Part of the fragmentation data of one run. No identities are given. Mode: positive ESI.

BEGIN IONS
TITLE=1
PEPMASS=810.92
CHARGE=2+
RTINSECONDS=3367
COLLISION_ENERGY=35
666.07 190
680.09 843
681.07 71
722.41 123
723.06 104
736.36 999
736.99 680
787.90 164
788.52 140
793.26 122
1065.53 111
1164.51 255
1165.55 125
1221.56 107
END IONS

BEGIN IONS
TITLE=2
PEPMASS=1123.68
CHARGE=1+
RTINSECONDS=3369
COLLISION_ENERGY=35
994.58 78
1037.65 40
1065.63 999
1095.64 42
1105.66 254
END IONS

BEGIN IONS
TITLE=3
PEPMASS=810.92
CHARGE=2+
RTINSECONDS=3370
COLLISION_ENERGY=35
666.08 244
680.05 844
722.48 158
723.18 112
728.06 80
736.36 999
737.02 730
788.08 300
793.22 131
1065.51 124
1164.52 300
1165.55 155
1221.58 115
1222.63 81
END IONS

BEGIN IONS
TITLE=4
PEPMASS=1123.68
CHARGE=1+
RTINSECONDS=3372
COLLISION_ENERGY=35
994.62 84
1065.63 999
1105.66 250
END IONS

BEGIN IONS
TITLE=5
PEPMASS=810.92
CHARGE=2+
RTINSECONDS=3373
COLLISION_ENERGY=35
666.08 136
679.82 317
680.48 271
722.63 145
736.59 999
737.44 77
788.15 188
793.58 79
801.68 46
1065.50 67
1164.54 165
1165.59 109
1221.50 74
1222.55 48
END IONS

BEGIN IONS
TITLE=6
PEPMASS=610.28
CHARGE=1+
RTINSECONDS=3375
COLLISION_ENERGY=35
195.08 134
236.15 68
365.25 96
366.26 61
368.21 100
397.25 761
398.25 333
436.14 144
437.23 50
448.24 999
449.26 423
577.30 157
578.39 110
END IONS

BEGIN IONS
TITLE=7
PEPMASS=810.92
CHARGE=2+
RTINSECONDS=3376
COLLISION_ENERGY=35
666.07 229
679.80 510
680.46 396
722.67 246
736.39 999
736.99 695
787.96 180
788.61 122
793.20 125
1065.46 118
1164.52 283
1165.55 157
1221.56 102
1222.61 69
END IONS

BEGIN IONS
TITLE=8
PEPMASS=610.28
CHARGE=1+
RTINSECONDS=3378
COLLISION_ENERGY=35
195.10 132
236.14 67
365.23 93
366.24 51
368.22 97
397.27 817
398.28 233
436.21 142
448.23 999
449.25 317
577.30 182
578.29 73
END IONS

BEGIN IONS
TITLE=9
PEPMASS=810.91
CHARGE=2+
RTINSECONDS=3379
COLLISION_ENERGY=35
666.07 233
679.89 527
680.52 369
722.41 136
723.03 109
736.38 999
736.98 686
787.87 169
788.49 135
793.23 117
1065.53 124
1164.51 276
1165.59 142
1221.60 118
END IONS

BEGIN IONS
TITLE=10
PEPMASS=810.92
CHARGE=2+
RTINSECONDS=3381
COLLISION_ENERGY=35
665.86 91
666.48 57
679.86 320
680.50 221
722.63 155
728.09 44
736.59 999
737.39 81
788.17 179
793.64 79
1065.55 92
1164.50 177
1165.55 89
1221.55 73
END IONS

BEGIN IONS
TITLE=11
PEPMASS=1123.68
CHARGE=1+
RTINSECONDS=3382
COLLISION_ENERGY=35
994.62 77
1065.63 999
1105.65 244
END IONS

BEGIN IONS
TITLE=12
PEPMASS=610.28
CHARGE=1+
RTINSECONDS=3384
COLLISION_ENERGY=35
195.08 139
236.14 69
365.26 91
366.25 55
368.20 85
397.24 742
398.27 358
436.10 151
437.16 56
448.22 999
449.21 393
577.29 166
578.28 118
END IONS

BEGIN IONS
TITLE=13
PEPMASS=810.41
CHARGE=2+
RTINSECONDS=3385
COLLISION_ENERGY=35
666.03 166
680.00 578
722.57 163
727.73 62
736.52 999
788.09 204
793.53 72
994.44 47
1065.49 90
1164.52 215
1165.65 89
1221.60 87
END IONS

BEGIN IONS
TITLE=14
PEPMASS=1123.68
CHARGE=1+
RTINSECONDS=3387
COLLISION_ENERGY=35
994.60 90
1065.61 999
1105.67 249
END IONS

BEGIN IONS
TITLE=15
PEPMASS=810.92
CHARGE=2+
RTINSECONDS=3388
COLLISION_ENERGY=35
665.89 94
666.49 62
679.85 329
680.51 233
722.64 153
727.71 51
736.61 999
737.47 74
788.19 200
793.55 75
1065.50 80
1164.56 178
1165.58 81
1221.55 71
END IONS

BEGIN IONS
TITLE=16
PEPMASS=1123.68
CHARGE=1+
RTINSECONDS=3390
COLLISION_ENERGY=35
994.60 73
1037.61 42
1065.61 999
1095.64 42
1105.68 230
END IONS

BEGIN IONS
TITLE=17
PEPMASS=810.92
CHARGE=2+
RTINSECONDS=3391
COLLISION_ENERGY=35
666.10 263
679.88 525
680.49 387
722.42 160
723.16 103
736.36 999
737.00 798
788.11 279
793.21 133
1065.53 124
1164.53 308
1165.59 160
1221.59 119
1222.60 75
END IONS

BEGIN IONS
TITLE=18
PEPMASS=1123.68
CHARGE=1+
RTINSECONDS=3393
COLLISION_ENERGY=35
994.58 74
1037.68 41
1065.62 999
1105.69 237
END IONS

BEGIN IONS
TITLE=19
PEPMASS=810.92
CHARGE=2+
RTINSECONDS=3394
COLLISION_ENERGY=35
666.10 139
679.88 309
680.51 226
722.65 145
727.68 44
736.63 999
787.92 107
788.53 94
793.57 70
994.45 42
1065.48 78
1164.57 181
1165.61 91
1221.56 67
END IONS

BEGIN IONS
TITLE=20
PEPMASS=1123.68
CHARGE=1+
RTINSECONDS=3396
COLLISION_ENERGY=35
994.60 79
1065.62 999
1105.64 250
END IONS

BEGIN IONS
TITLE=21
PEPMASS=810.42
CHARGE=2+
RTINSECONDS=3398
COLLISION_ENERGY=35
666.18 141
680.06 538
680.97 50
722.45 90
723.10 57
736.59 999
737.48 69
788.15 194
793.57 77
1065.47 81
1164.54 172
1165.55 84
1221.58 71
1222.59 45
END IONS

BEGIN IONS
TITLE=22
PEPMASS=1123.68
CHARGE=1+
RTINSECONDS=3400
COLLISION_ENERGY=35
994.55 78
1037.62 40
1065.60 999
1105.66 249
END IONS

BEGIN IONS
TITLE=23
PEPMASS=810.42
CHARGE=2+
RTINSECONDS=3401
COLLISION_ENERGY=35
666.10 251
680.05 786
680.98 79
722.66 223
736.40 999
737.00 695
788.13 269
793.17 111
1065.47 127
1066.50 71
1164.56 279
1165.61 128
1221.55 120
1222.60 66
END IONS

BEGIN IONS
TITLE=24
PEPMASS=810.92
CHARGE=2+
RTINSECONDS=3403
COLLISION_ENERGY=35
666.12 131
679.87 350
680.49 221
722.40 82
723.13 71
736.58 999
737.43 121
788.09 175
793.17 86
1065.52 79
1066.53 45
1164.57 178
1165.59 106
1221.62 71
END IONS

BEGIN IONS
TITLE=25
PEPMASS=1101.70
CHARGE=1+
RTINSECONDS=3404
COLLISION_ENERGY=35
339.07 40
485.24 109
486.27 69
607.25 63
632.46 49
647.37 267
665.37 999
745.28 47
891.38 59
970.53 78
988.51 55
1043.57 196
1083.68 233
END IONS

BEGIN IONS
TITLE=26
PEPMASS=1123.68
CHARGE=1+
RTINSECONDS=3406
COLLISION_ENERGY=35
994.57 77
1065.63 999
1105.61 240
END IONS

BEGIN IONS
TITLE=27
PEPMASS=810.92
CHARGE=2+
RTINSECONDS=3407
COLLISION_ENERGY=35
665.87 158
666.50 122
680.07 813
722.41 148
723.08 111
736.36 999
737.01 752
788.12 284
793.18 124
1065.51 126
1164.52 293
1165.57 159
1221.56 120
1222.59 77
END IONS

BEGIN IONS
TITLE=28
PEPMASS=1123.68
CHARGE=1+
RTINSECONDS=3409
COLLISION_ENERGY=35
994.60 73
1065.62 999
1095.66 43
1105.66 245
END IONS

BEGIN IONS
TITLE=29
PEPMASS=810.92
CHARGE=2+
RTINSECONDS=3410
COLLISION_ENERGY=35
666.08 139
680.08 529
722.38 96
723.02 71
727.63 53
736.59 999
737.46 81
787.94 124
788.67 78
793.19 73
1065.49 88
1164.54 196
1165.56 90
1221.55 74
END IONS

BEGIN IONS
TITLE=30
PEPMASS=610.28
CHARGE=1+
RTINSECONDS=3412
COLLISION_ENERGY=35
195.18 154
236.14 75
365.22 110
366.21 65
368.22 103
397.23 777
398.25 357
436.22 141
437.30 47
448.22 999
449.25 467
577.29 173
578.28 124
END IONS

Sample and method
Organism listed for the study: Eucommia ulmoides
MS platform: LTQ-FT (Thermo Fisher Scientific)
This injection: organism: Eucommia ulmoides; isolate: KDRI2022_SE33_EU0001; tissue: leaf
Data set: Eucommia ulmoides leaf metabolite analysis
